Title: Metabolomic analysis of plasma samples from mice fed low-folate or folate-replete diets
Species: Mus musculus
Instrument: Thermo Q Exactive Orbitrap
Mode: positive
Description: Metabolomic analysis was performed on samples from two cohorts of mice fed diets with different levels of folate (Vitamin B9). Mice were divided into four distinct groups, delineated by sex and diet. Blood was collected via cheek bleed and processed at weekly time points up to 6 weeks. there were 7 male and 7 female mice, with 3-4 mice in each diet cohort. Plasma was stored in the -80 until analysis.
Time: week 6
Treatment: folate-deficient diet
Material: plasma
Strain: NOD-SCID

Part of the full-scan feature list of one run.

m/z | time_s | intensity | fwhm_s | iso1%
190.107 | 418 | 1.8e5 | 51 | -
188.103 | 418 | 1.8e5 | 14 | -
189.149 | 418 | 1.6e5 | 56 | -
172.153 | 418 | 1.5e5 | 53 | -
773.586 | 418 | 1.4e5 | 12 | -
149.060 | 418 | 1.4e5 | 28 | -
283.033 | 418 | 1.3e5 | 12 | -
210.899 | 418 | 1.2e5 | 35 | -
212.060 | 418 | 1.2e5 | 9 | -
235.913 | 419 | 1.3e6 | 42 | 8
324.845 | 419 | 2.8e5 | 40 | -
232.118 | 419 | 2.2e5 | 22 | -
203.053 | 419 | 1.7e5 | 12 | -
128.954 | 419 | 1.6e5 | 26 | -
105.074 | 420 | 7.5e5 | 12 | -
347.095 | 420 | 1.5e5 | 14 | -
234.072 | 420 | 1.3e5 | 13 | -
157.061 | 421 | 1.0e6 | 13 | -
873.848 | 421 | 1.9e5 | 11 | -
99.055 | 421 | 1.1e5 | 14 | -
212.033 | 421 | 1.1e5 | 9 | -
870.417 | 422 | 5.4e5 | 14 | -
322.847 | 422 | 2.2e5 | 37 | -
240.142 | 422 | 1.6e5 | 33 | -
341.174 | 422 | 1.4e5 | 8 | -
212.128 | 422 | 1.2e5 | 12 | -
295.186 | 422 | 1.1e5 | 9 | -
102.091 | 422 | 1.0e5 | 14 | -
166.072 | 423 | 1.2e6 | 14 | -
217.155 | 423 | 1.1e6 | 13 | 11
212.106 | 423 | 6.4e5 | 18 | -
212.011 | 423 | 2.4e5 | 28 | -
627.533 | 423 | 1.3e5 | 9 | -
272.150 | 423 | 1.2e5 | 38 | -
120.066 | 423 | 1.1e5 | 27 | -
175.090 | 423 | 9.1e4 | 13 | -
129.102 | 425 | 4.5e5 | 14 | -
212.081 | 425 | 3.1e5 | 19 | -
981.336 | 425 | 2.3e5 | 25 | -
447.347 | 425 | 1.2e5 | 13 | -
